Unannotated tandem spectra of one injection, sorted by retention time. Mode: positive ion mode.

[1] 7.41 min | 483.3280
(59.0483 17)
(115.0776 13)
(117.0930 100)
(159.1171 9)
(173.1370 11)
(175.1373 23)
(186.0666 12)
(212.9998 10)
(216.1849 15)
(217.1633 16)
(220.1125 18)
(221.0337 9)
(227.0759 11)
(251.1969 10)
(254.1307 11)
(265.1998 10)
(271.2069 9)
(346.2715 9)
(366.1965 9)
(375.1010 15)
(424.3429 9)
(442.1122 9)
(443.2072 11)
(446.2279 9)
(453.2181 10)
(465.2674 11)
(466.2165 10)
(483.3224 28)

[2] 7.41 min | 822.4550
(821.4529 10)
(822.3938 1)
(822.4584 100)

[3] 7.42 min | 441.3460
(95.0872 59)
(107.0891 56)
(109.1008 37)
(119.0862 23)
(121.1030 62)
(133.1011 51)
(135.1155 46)
(145.1018 39)
(147.1154 33)
(147.1250 22)
(149.1335 30)
(163.1513 46)
(173.1315 33)
(175.1523 24)
(189.1613 30)
(189.1723 27)
(195.1742 23)
(201.1679 33)
(203.1809 100)
(215.1798 52)
(219.1759 26)
(227.1774 30)
(229.1928 76)
(229.2053 31)
(243.2066 25)
(269.2256 46)
(287.2471 25)
(423.3683 94)

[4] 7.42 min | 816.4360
(97.0312 8)
(405.3480 9)
(418.2052 38)
(418.7147 14)
(419.2163 11)
(423.3778 13)
(424.3620 9)
(441.3697 14)
(541.2521 9)
(541.7522 17)
(542.2605 9)
(578.2417 21)
(578.2643 9)
(578.7582 12)
(578.7803 8)
(587.2462 68)
(587.7574 50)
(588.2592 22)
(596.2698 9)
(647.4025 23)
(647.9028 31)
(648.4016 19)
(728.4296 18)
(728.9249 41)
(735.4203 29)
(735.9201 30)
(736.4161 15)
(816.4382 100)

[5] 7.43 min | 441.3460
(93.0729 34)
(95.0854 100)
(107.0831 26)
(109.1021 58)
(111.0831 30)
(119.0862 36)
(121.1042 45)
(123.1188 20)
(133.0974 21)
(133.1073 29)
(135.1170 38)
(147.1224 26)
(149.1362 44)
(161.1346 35)
(163.1490 47)
(175.1489 52)
(177.1685 28)
(189.1658 41)
(201.1649 60)
(203.1781 62)
(215.1833 35)
(227.1789 40)
(229.1936 42)
(247.2079 24)
(255.2156 24)
(283.2443 25)
(287.2351 24)
(423.3575 82)

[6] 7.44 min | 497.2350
(160.0253 24)
(161.0600 24)
(161.0759 27)
(167.0354 27)
(200.0723 34)
(201.1626 32)
(215.1333 41)
(233.2073 29)
(245.1914 30)
(259.0244 41)
(295.1517 28)
(305.0190 100)
(310.0718 24)
(315.0950 24)
(331.2668 26)
(343.7198 32)
(360.2766 27)
(397.3199 24)
(403.1998 29)
(403.7010 26)
(413.2308 26)
(451.0738 89)
(452.2393 50)
(462.2437 39)
(476.2311 32)
(476.2439 63)
(477.2277 33)
(480.3234 41)

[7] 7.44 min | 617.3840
(79.0582 48)
(95.0872 44)
(110.1055 52)
(159.0455 42)
(161.1383 64)
(175.1426 88)
(203.1768 41)
(213.1629 49)
(217.1891 41)
(243.2196 45)
(255.2011 51)
(351.3122 54)
(395.7939 40)
(406.3767 51)
(423.3556 100)
(423.3838 56)
(451.0783 46)
(467.1589 47)
(479.1837 46)
(537.1181 46)
(537.1403 66)
(540.0071 58)
(552.9512 42)
(559.1199 45)
(582.3862 46)
(599.4053 43)
(609.3125 68)
(617.3775 76)

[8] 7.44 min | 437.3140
(95.0849 41)
(105.0668 27)
(105.0748 56)
(119.0808 43)
(119.0929 29)
(133.0974 29)
(135.1184 31)
(139.1147 33)
(145.1054 67)
(159.1202 45)
(161.1329 34)
(163.1450 29)
(173.1350 53)
(175.1483 38)
(177.1652 26)
(189.1326 36)
(198.0375 48)
(201.1692 100)
(205.1642 71)
(209.1440 30)
(219.1766 58)
(227.1758 33)
(231.1752 61)
(233.1301 29)
(259.2119 37)
(281.2361 29)
(419.3315 98)
(437.3148 27)

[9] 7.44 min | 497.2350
(85.0308 43)
(121.0706 36)
(145.1034 31)
(201.1265 33)
(209.1739 49)
(210.1040 36)
(248.1814 37)
(257.0597 92)
(305.0188 100)
(315.1934 38)
(318.1795 45)
(338.1906 49)
(347.0390 33)
(350.2253 40)
(358.6960 43)
(363.7631 40)
(364.1609 34)
(386.1663 48)
(395.2326 31)
(398.2073 31)
(403.2187 63)
(438.3407 36)
(451.0752 33)
(476.2336 65)
(476.7452 45)
(479.2878 46)
(481.2421 46)
(497.2280 64)

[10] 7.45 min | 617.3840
(127.0574 23)
(161.0953 20)
(161.1398 31)
(164.0766 18)
(189.1698 31)
(201.1677 15)
(203.1740 28)
(203.1830 79)
(205.1619 19)
(207.0693 20)
(229.1962 18)
(238.0962 15)
(244.2179 23)
(284.1784 20)
(383.3251 15)
(389.1601 17)
(417.7615 15)
(419.7307 24)
(423.3715 35)
(433.8494 67)
(452.1756 19)
(531.2451 19)
(543.2612 18)
(574.8046 15)
(577.3551 27)
(581.3835 23)
(599.4062 14)
(617.3817 100)

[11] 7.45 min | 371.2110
(100.1185 39)
(121.1048 15)
(126.1236 13)
(127.1143 11)
(130.0577 13)
(131.0904 12)
(133.0148 14)
(139.0803 18)
(155.1187 24)
(162.0220 11)
(165.0878 12)
(171.0521 12)
(176.1556 20)
(187.1145 13)
(193.1408 11)
(237.0695 13)
(253.1516 12)
(284.1155 35)
(289.2659 11)
(290.2280 54)
(309.2185 15)
(313.2309 20)
(322.3138 32)
(325.1297 32)
(340.3198 23)
(353.2335 100)
(354.2329 29)
(371.2140 30)

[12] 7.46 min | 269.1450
(67.0560 25)
(91.0561 46)
(93.0663 25)
(93.0744 33)
(95.0835 71)
(95.0887 21)
(107.0868 31)
(109.0995 84)
(111.0842 19)
(124.1190 22)
(133.1081 39)
(137.1091 27)
(144.0946 25)
(145.1048 27)
(149.1041 54)
(157.0907 23)
(172.0952 51)
(186.1288 31)
(225.1296 22)
(227.1734 28)
(233.1344 26)
(236.1431 41)
(252.0982 22)
(252.1713 79)
(252.1871 100)
(254.0843 29)
(255.2002 43)
(267.0957 22)

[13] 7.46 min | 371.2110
(95.0845 22)
(119.0452 19)
(147.9778 19)
(149.0233 23)
(156.0004 22)
(159.1186 45)
(174.1275 19)
(181.1281 34)
(187.0250 19)
(191.0712 29)
(197.0732 69)
(204.1468 20)
(208.1407 33)
(208.1590 31)
(234.1059 42)
(256.1705 26)
(267.1045 44)
(280.1514 21)
(289.0509 19)
(290.2190 78)
(294.2402 20)
(298.1321 38)
(299.1306 35)
(322.3043 31)
(331.1939 37)
(336.2040 23)
(353.2284 71)
(354.2466 100)

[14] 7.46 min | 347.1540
(80.0509 71)
(91.0562 98)
(95.0880 88)
(105.0340 47)
(114.0910 84)
(149.8994 45)
(150.0282 47)
(155.0815 45)
(166.9399 63)
(174.0325 55)
(190.1307 88)
(192.1355 57)
(200.1633 71)
(207.1026 100)
(215.0851 51)
(227.1053 47)
(228.1523 45)
(230.1632 57)
(247.2188 59)
(256.2637 100)
(264.2139 67)
(265.1621 84)
(266.1100 55)
(285.1835 49)
(302.1604 45)
(329.3116 61)
(343.9217 51)
(347.1584 45)

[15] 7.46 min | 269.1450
(91.0550 52)
(91.0600 26)
(93.0671 45)
(93.0763 50)
(95.0904 100)
(97.0669 31)
(107.0868 42)
(109.1023 96)
(111.0805 35)
(119.0822 30)
(120.0806 29)
(121.0646 27)
(123.1177 27)
(135.1192 28)
(137.0980 29)
(165.0817 25)
(168.0913 36)
(170.0998 25)
(171.0998 35)
(181.0132 22)
(181.1055 27)
(226.0895 37)
(227.1647 27)
(241.1848 30)
(251.1626 28)
(252.1438 28)
(252.1761 62)
(255.1073 50)

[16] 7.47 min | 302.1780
(106.0655 32)
(120.0673 43)
(134.0634 60)
(135.1244 32)
(137.0906 38)
(138.1280 32)
(155.0919 33)
(167.0856 32)
(169.0997 78)
(176.1442 38)
(193.0370 35)
(204.0823 33)
(215.1475 35)
(220.1375 100)
(220.2090 42)
(221.1279 62)
(225.1348 33)
(243.1435 42)
(243.2009 83)
(245.1036 40)
(251.1559 40)
(256.1665 42)
(260.1046 37)
(262.1378 33)
(262.2035 40)
(265.0496 32)
(275.1389 35)
(293.1458 47)

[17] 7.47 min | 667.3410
(99.0813 42)
(207.0780 58)
(239.1535 86)
(263.1060 58)
(284.2950 29)
(310.1500 100)
(317.1413 31)
(337.2313 37)
(361.1639 29)
(410.8367 34)
(412.3286 37)
(413.1586 49)
(417.7332 35)
(469.2499 30)
(475.7863 71)
(497.2604 33)
(516.2742 30)
(539.2424 29)
(540.2260 40)
(554.2960 58)
(563.9210 33)
(574.7034 35)
(582.8621 35)
(601.8050 40)
(605.8264 34)
(609.9026 30)
(619.3716 40)
(650.1823 48)

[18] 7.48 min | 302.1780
(81.0672 29)
(119.0835 56)
(121.0613 39)
(129.0658 35)
(131.0909 33)
(135.1189 39)
(140.0726 29)
(141.0714 100)
(145.0670 40)
(146.1005 49)
(150.0559 41)
(159.1162 81)
(161.1387 29)
(166.0729 32)
(169.0989 82)
(183.1172 29)
(197.1065 75)
(201.0719 44)
(213.1613 44)
(214.0625 31)
(220.0887 36)
(221.0834 32)
(229.1035 35)
(229.1685 45)
(242.1074 32)
(247.2095 33)
(257.1861 33)
(284.2070 59)

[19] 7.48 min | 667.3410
(161.0645 6)
(238.1875 7)
(241.1846 7)
(245.1156 5)
(246.1235 7)
(265.1266 12)
(269.1310 7)
(314.1435 6)
(379.1153 5)
(380.3269 8)
(389.1845 12)
(395.1776 6)
(395.2304 7)
(401.0700 7)
(409.1361 6)
(455.2453 5)
(470.2410 6)
(473.7366 5)
(537.1840 10)
(565.2944 6)
(576.9252 8)
(591.4714 16)
(605.3214 6)
(608.3273 6)
(648.8419 6)
(650.3961 6)
(650.4339 9)
(667.3324 100)

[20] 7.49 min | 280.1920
(77.0434 5)
(81.0734 5)
(91.0532 7)
(95.0857 34)
(111.0822 12)
(121.0988 7)
(123.0840 6)
(133.1005 6)
(135.1150 12)
(135.1249 15)
(136.1234 7)
(137.0553 6)
(139.0005 7)
(139.0298 5)
(153.1264 19)
(165.1021 11)
(172.0386 5)
(184.1208 6)
(201.0449 33)
(201.0549 10)
(202.0485 100)
(207.0788 5)
(208.1122 7)
(210.1293 8)
(222.1282 8)
(238.1533 7)
(251.1788 6)
(262.1598 15)

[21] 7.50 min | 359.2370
(95.0842 54)
(98.0950 38)
(107.0539 46)
(129.0208 67)
(139.0795 48)
(145.0683 39)
(150.1261 33)
(161.0984 35)
(163.1065 52)
(175.1445 34)
(197.1186 32)
(211.0973 42)
(219.0847 27)
(229.1308 28)
(233.1423 41)
(245.1620 61)
(256.2722 70)
(261.1249 27)
(269.1512 32)
(275.1197 29)
(277.2325 51)
(279.0972 35)
(290.0160 27)
(314.2014 28)
(315.1556 28)
(318.1273 54)
(318.1961 29)
(359.2363 100)

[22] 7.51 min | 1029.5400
(111.0413 4)
(163.0605 5)
(163.0705 5)
(287.0762 3)
(305.0835 6)
(309.1194 7)
(323.0995 5)
(405.3548 10)
(423.3619 100)
(424.3664 23)
(441.3659 5)
(509.3571 16)
(510.3623 3)
(527.3754 41)
(527.3994 6)
(528.3583 3)
(528.3882 4)
(581.3763 9)
(599.3928 16)
(600.3890 9)
(685.3941 4)
(686.3953 4)
(703.4389 4)
(704.4082 3)
(871.9619 6)
(883.4651 13)
(883.4921 8)
(884.4809 5)

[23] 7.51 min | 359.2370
(98.0956 40)
(111.0481 40)
(121.0797 58)
(151.0708 35)
(151.1379 57)
(160.0822 37)
(161.1278 42)
(171.1140 37)
(179.1161 100)
(206.1290 48)
(230.1272 43)
(234.1952 50)
(247.1715 38)
(248.2200 50)
(253.1516 55)
(260.2022 35)
(266.1609 37)
(277.2005 43)
(278.1016 35)
(278.2097 45)
(296.2462 40)
(304.2393 47)
(311.1720 95)
(317.1758 95)
(319.1947 37)
(328.2412 58)
(332.1713 57)
(341.0754 55)

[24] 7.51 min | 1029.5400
(140.0820 6)
(163.0586 7)
(189.1654 6)
(393.2430 7)
(405.3495 8)
(423.3610 100)
(423.3762 37)
(424.3690 29)
(441.3754 5)
(509.3711 7)
(527.3589 12)
(527.3764 25)
(527.3995 13)
(528.3702 8)
(528.3976 9)
(581.3850 15)
(582.4042 12)
(599.4068 23)
(600.4011 28)
(703.4078 8)
(883.4582 5)
(884.4568 7)
(884.4952 8)
(985.4927 9)
(998.6082 6)
(1013.5407 5)
(1024.2162 6)
(1029.5411 15)

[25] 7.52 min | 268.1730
(85.0723 42)
(107.0857 48)
(109.1014 100)
(121.0306 40)
(123.0436 32)
(133.1092 40)
(136.0643 47)
(137.1365 40)
(168.1526 40)
(181.1063 37)
(182.9328 55)
(184.1152 46)
(185.1201 88)
(186.0927 42)
(186.1086 37)
(186.1218 39)
(187.1207 35)
(197.1186 69)
(198.1322 36)
(210.1276 61)
(211.1401 42)
(212.1432 37)
(224.1435 85)
(225.1581 37)
(238.1595 42)
(240.1826 37)
(250.1558 47)
(253.1794 38)

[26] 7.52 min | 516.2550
(89.0614 51)
(100.1170 41)
(114.0956 52)
(133.0913 49)
(173.0830 67)
(181.1286 41)
(186.0854 41)
(187.0387 46)
(196.1750 98)
(216.1056 69)
(219.1174 41)
(235.1383 49)
(242.1345 80)
(261.1281 100)
(284.1995 51)
(298.1086 49)
(303.0452 44)
(344.2437 44)
(345.2043 70)
(442.2756 54)
(444.9333 51)
(472.3061 48)
(477.2494 43)
(487.7538 46)
(498.2850 44)
(499.2689 49)
(507.7889 44)
(508.2866 57)

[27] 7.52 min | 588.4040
(117.0775 54)
(117.1000 84)
(128.0736 26)
(136.0874 33)
(166.0883 26)
(171.1003 28)
(175.1325 100)
(205.1388 27)
(223.1657 69)
(233.1724 27)
(233.1954 33)
(243.2110 26)
(245.1420 26)
(255.0502 30)
(305.2081 27)
(356.1858 33)
(368.1807 32)
(370.8867 27)
(418.2403 26)
(443.2581 36)
(467.2484 33)
(506.2811 35)
(506.9446 27)
(546.2576 28)
(553.3326 33)
(560.7839 36)
(567.3263 30)
(567.7742 27)

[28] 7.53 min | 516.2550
(177.0915 44)
(205.0786 16)
(255.0580 33)
(268.1754 26)
(272.0708 27)
(286.1807 16)
(289.1789 20)
(296.1498 25)
(296.2369 16)
(317.1022 16)
(341.1904 23)
(356.1043 16)
(376.2085 24)
(376.2283 100)
(386.6728 16)
(428.7593 17)
(431.2006 16)
(444.3076 18)
(447.2562 16)
(450.3247 21)
(476.2124 18)
(487.2486 30)
(498.1539 16)
(507.2982 20)
(512.1846 23)

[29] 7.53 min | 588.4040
(59.0511 45)
(112.1146 24)
(117.0906 95)
(117.0967 56)
(136.0504 28)
(144.0717 26)
(151.0448 25)
(173.1195 42)
(175.1339 100)
(193.1649 30)
(207.0712 32)
(215.1839 31)
(219.1074 26)
(231.2202 25)
(233.1839 37)
(250.1790 24)
(281.2072 24)
(292.1651 22)
(328.0947 27)
(328.2561 26)
(397.6748 25)
(439.3824 24)
(496.7895 30)
(497.1430 23)
(507.9824 35)
(554.3911 23)
(567.3370 37)
(588.4013 31)

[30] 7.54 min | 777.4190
(70.0670 2)
(189.1662 3)
(256.1422 2)
(275.2083 5)
(283.2198 2)
(345.1244 2)
(366.0669 2)
(401.3716 2)
(409.2160 4)
(411.3759 3)
(526.7568 7)
(571.4299 2)
(581.3852 3)
(608.3911 3)
(613.7621 2)
(618.2012 3)
(625.7045 2)
(627.0963 3)
(646.7065 2)
(649.3033 3)
(674.2507 2)
(675.0405 4)
(705.3742 2)
(709.3986 2)
(719.4359 2)
(760.3087 3)
(760.3754 3)
(777.4211 100)

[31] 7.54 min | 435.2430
(115.0564 21)
(119.0863 12)
(131.0431 12)
(133.1056 14)
(154.1214 12)
(198.1498 12)
(213.0904 15)
(213.2113 15)
(220.1414 30)
(223.0688 12)
(225.0646 18)
(238.1277 11)
(268.0397 13)
(293.1356 23)
(305.1434 18)
(319.1598 18)
(333.2174 17)
(343.2382 12)
(345.2821 11)
(348.3151 12)
(349.1403 11)
(349.1895 11)
(375.2103 14)
(395.2040 17)
(395.2209 12)
(417.2526 21)
(427.1168 23)
(435.2386 100)

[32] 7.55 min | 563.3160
(114.0905 6)
(160.0931 6)
(189.1772 14)
(196.1670 6)
(277.1106 6)
(282.2826 7)
(299.1125 5)
(301.1529 7)
(311.1711 7)
(328.7011 13)
(397.2820 6)
(422.2574 6)
(423.2260 5)
(434.0513 7)
(445.2915 6)
(449.4556 5)
(456.2433 5)
(457.2780 5)
(483.3045 6)
(515.2662 8)
(523.2603 11)
(523.8054 9)
(534.7679 6)
(545.2237 6)
(546.3645 7)
(555.2033 8)
(555.2811 6)
(563.3088 100)

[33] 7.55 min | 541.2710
(101.0579 100)
(135.0868 72)
(161.0654 42)
(166.1230 42)
(167.0430 67)
(229.1464 44)
(266.9758 44)
(290.9790 44)
(305.1365 51)
(328.1332 47)
(329.1064 42)
(329.1773 93)
(370.2040 49)
(374.9638 93)
(387.0187 86)
(410.7854 67)
(413.1886 89)
(457.1850 79)
(465.2131 58)
(465.2597 95)
(474.2019 44)
(474.3222 72)
(477.1567 81)
(483.7412 44)
(495.2302 49)
(497.2409 88)
(505.7471 49)
(537.1007 51)

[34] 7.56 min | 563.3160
(62.9822 22)
(95.0907 28)
(98.0981 22)
(123.1247 38)
(171.1061 35)
(185.0620 20)
(191.1503 22)
(202.0649 30)
(211.1007 22)
(216.0602 30)
(259.0405 30)
(278.1346 24)
(281.0183 23)
(287.1295 29)
(335.0935 21)
(368.2433 28)
(390.1262 23)
(441.8172 32)
(491.2811 22)
(501.2891 37)
(504.3219 59)
(509.7963 23)
(514.8217 49)
(520.3986 24)
(522.3416 100)
(523.3356 34)
(524.3428 23)
(536.0887 23)

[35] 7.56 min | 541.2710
(79.0541 42)
(83.0510 43)
(93.0729 30)
(99.0830 53)
(139.1548 55)
(165.1008 47)
(170.1595 41)
(184.1862 41)
(205.0945 42)
(209.1660 33)
(261.0387 100)
(262.1130 31)
(287.1548 99)
(317.6636 31)
(320.6644 30)
(325.6832 40)
(327.0292 33)
(352.1139 30)
(364.6993 60)
(370.1709 43)
(370.2628 33)
(388.2078 99)
(409.1187 53)
(419.1523 58)
(420.2526 36)
(453.2107 86)
(495.1693 30)
(531.7557 30)

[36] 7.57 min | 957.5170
(85.0324 9)
(147.0676 7)
(163.0598 11)
(205.1639 7)
(223.0681 7)
(249.1779 11)
(249.1889 10)
(250.2018 8)
(259.1725 11)
(287.0710 10)
(379.3052 9)
(397.3042 13)
(419.8817 11)
(423.3582 20)
(426.3469 16)
(437.3459 100)
(438.3377 11)
(441.3769 10)
(455.3484 75)
(455.3711 22)
(456.3514 17)
(456.3704 7)
(477.2860 8)
(613.3673 16)
(614.3735 13)
(812.4694 8)
(875.8669 14)
(903.9231 10)

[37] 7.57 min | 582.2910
(73.0331 35)
(107.0897 36)
(136.1191 37)
(150.1438 43)
(151.0495 35)
(172.1118 37)
(191.1248 35)
(239.1648 37)
(242.1759 33)
(296.1512 36)
(324.2181 33)
(364.6897 67)
(385.2403 66)
(395.1972 41)
(489.2820 87)
(491.2466 45)
(494.9750 33)
(523.2499 33)
(536.0979 33)
(543.1462 92)
(547.3204 69)
(551.3076 54)
(553.2900 79)
(553.7929 100)
(564.2341 33)
(565.2861 45)
(567.6565 36)
(573.3032 56)

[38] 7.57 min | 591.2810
(158.0718 55)
(174.0560 47)
(175.1064 41)
(216.1049 39)
(252.1387 51)
(253.0700 64)
(277.2158 43)
(283.1059 49)
(295.2325 57)
(339.1148 43)
(345.1671 45)
(356.8484 47)
(360.0818 41)
(361.1898 39)
(364.1768 54)
(364.2117 72)
(388.7415 73)
(399.1075 39)
(442.1620 65)
(460.8920 39)
(490.2255 53)
(506.8077 64)
(508.1741 47)
(516.5450 100)
(532.3131 99)
(558.2811 80)
(577.8071 51)
(583.2928 57)

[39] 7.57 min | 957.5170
(85.0283 8)
(109.0998 10)
(129.0546 9)
(129.0658 10)
(205.1627 13)
(217.1967 9)
(221.1524 15)
(257.1984 11)
(309.1207 10)
(321.0746 8)
(423.3618 29)
(437.3434 100)
(438.3476 20)
(439.3547 9)
(441.3770 20)
(442.4013 8)
(455.3476 50)
(455.3640 29)
(456.3550 28)
(546.3673 9)
(599.3818 11)
(613.3484 11)
(613.3777 38)
(617.4105 13)
(632.3703 10)
(811.4644 20)
(939.9778 8)
(957.5243 17)

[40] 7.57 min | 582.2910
(89.0640 51)
(184.0782 43)
(227.1354 53)
(235.1566 34)
(244.1770 36)
(264.2747 53)
(265.0985 59)
(266.1859 44)
(289.1025 44)
(297.0397 36)
(320.7275 36)
(377.0528 40)
(378.2348 49)
(381.2892 33)
(392.1769 54)
(395.1923 41)
(398.9386 100)
(503.3186 44)
(505.1290 69)
(543.1389 69)
(543.1570 73)
(553.2935 47)
(554.8133 40)
(559.6127 63)
(565.2911 34)
(565.4007 63)
(573.3030 90)
(573.8004 77)

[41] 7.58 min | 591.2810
(83.0867 34)
(184.0767 58)
(224.1110 35)
(227.1272 45)
(227.1415 65)
(229.1439 40)
(303.1540 84)
(318.2784 34)
(320.1190 60)
(344.2284 52)
(357.1657 51)
(369.2798 32)
(380.2036 90)
(388.2042 48)
(402.1923 32)
(411.2243 100)
(413.2190 36)
(454.7582 32)
(478.3512 39)
(495.2827 66)
(495.7575 38)
(506.7486 34)
(539.7770 43)
(546.2465 47)
(551.3118 35)
(561.1679 34)
(562.2877 86)
(573.4108 34)

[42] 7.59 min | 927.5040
(145.0462 4)
(163.0609 10)
(176.1428 4)
(219.1696 7)
(219.1869 10)
(245.1877 5)
(313.2588 4)
(327.1002 3)
(372.8018 4)
(375.1003 8)
(405.3523 4)
(421.3485 34)
(422.3441 7)
(422.3592 8)
(439.3565 100)
(439.3730 36)
(440.3475 9)
(440.3638 28)
(441.3683 5)
(457.3500 5)
(458.3774 3)
(597.3806 43)
(598.3704 4)
(598.3907 4)
(599.3727 3)
(615.3972 5)
(795.4669 4)
(875.8994 5)

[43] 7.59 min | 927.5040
(141.0176 7)
(163.0625 10)
(193.1648 4)
(227.1815 5)
(233.1869 5)
(271.2169 4)
(295.1116 6)
(332.1365 4)
(381.2508 6)
(421.3512 14)
(421.3650 19)
(422.3582 5)
(439.3596 100)
(439.3842 7)
(440.3620 15)
(441.3750 5)
(597.3819 21)
(598.3756 4)
(615.3771 11)
(616.3944 5)
(633.4119 5)
(634.2590 5)
(710.3937 7)
(797.4255 4)
(810.8732 5)
(851.3911 5)
(879.2906 4)
(927.5076 42)

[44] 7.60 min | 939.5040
(129.0549 2)
(163.0580 3)
(193.1738 2)
(323.0967 3)
(329.2913 2)
(419.2251 2)
(419.3324 18)
(420.3584 2)
(421.3441 3)
(437.3426 100)
(438.3418 19)
(439.3474 6)
(439.3678 4)
(441.3688 2)
(455.3546 9)
(577.3625 2)
(595.3604 18)
(595.3799 5)
(596.3550 5)
(596.3755 6)
(601.4014 3)
(613.3720 5)
(614.3826 2)
(793.4162 4)
(793.4462 3)
(794.4307 5)

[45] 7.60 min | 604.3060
(89.0629 49)
(125.0610 68)
(250.1328 46)
(325.2031 49)
(365.1875 99)
(413.1198 78)
(414.1378 72)
(421.1885 67)
(451.7163 67)
(479.2412 45)
(481.1042 94)
(489.7124 46)
(490.3033 49)
(498.1634 51)
(499.1799 67)
(503.3217 49)
(522.3090 45)
(535.2077 72)
(548.3011 93)
(563.0400 43)
(565.1319 67)
(575.3097 100)
(575.8100 46)
(586.3293 80)
(587.3228 62)
(595.3044 81)
(595.8137 56)
(600.8692 43)

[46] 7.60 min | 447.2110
(99.0513 44)
(109.0666 55)
(123.1241 40)
(135.1043 47)
(137.1414 92)
(139.0510 34)
(144.0807 47)
(145.0497 47)
(149.1332 47)
(201.1299 41)
(228.0804 37)
(233.1595 67)
(265.2229 36)
(268.2573 58)
(275.1420 36)
(286.1428 40)
(324.0212 45)
(330.0810 48)
(336.1615 37)
(347.1873 70)
(366.0990 60)
(366.2568 43)
(403.2496 44)
(406.2739 78)
(407.3047 38)
(417.2277 51)
(418.2240 64)
(447.2112 100)

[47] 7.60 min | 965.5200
(177.1091 1)
(294.9477 1)
(320.2183 1)
(479.1237 1)
(499.1607 1)
(522.3331 4)
(629.2159 1)
(629.3214 1)
(654.7780 1)
(711.4636 1)
(714.2881 1)
(723.6196 1)
(756.3068 3)
(760.2316 2)
(768.7472 2)
(785.2197 1)
(789.4280 1)
(856.3079 3)
(866.5679 1)
(909.7020 1)
(916.1701 1)
(918.1858 1)
(920.4343 1)
(922.5300 1)
(947.5911 1)
(949.5606 3)
(957.0248 1)
(965.5076 100)

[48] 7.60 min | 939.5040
(129.0613 2)
(141.0168 3)
(147.0634 3)
(163.0599 2)
(270.1078 2)
(305.0818 3)
(419.3304 7)
(420.3417 7)
(421.3611 5)
(423.3683 10)
(437.3439 100)
(438.3383 11)
(438.3542 16)
(439.3617 12)
(441.3688 4)
(577.3608 3)
(595.3589 14)
(596.3784 7)
(601.4027 3)
(613.3738 6)
(614.3854 2)
(632.3817 3)
(939.4981 5)

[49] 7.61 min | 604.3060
(109.1016 50)
(149.0263 38)
(178.0739 41)
(252.1305 46)
(323.0977 38)
(339.1048 36)
(345.1933 36)
(349.1490 91)
(354.2008 58)
(414.1320 100)
(463.2528 35)
(468.2325 65)
(470.0040 41)
(482.2419 45)
(489.2260 35)
(523.1240 38)
(535.3369 35)
(535.4028 57)
(550.4396 53)
(558.2681 35)
(563.2358 55)
(565.1301 68)
(575.8127 100)
(581.3064 61)
(587.2846 41)
(587.3257 73)
(594.3405 39)
(595.3231 49)

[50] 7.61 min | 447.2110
(84.0842 34)
(97.1054 42)
(114.0969 31)
(137.0931 30)
(166.1342 37)
(188.0898 33)
(201.1279 54)
(204.0788 31)
(211.1525 57)
(233.1643 49)
(234.1618 100)
(237.0671 53)
(237.0786 86)
(261.1522 76)
(263.1278 66)
(283.2867 35)
(294.1182 66)
(325.0837 36)
(331.2055 55)
(331.2239 30)
(334.0969 35)
(350.1618 33)
(360.2892 37)
(361.8405 35)
(383.2014 36)
(389.1960 40)
(390.1617 51)
(430.3046 49)

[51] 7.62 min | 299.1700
(119.0859 2)
(131.0853 3)
(131.0936 2)
(145.1014 100)
(146.1065 8)
(147.1170 3)
(169.1031 3)
(284.1794 4)

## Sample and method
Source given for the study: cover crops
Preparation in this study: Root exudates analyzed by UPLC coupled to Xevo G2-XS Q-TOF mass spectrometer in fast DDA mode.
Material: root exudate
Title: CoverCrop RootExudates LCMS/MS DDA
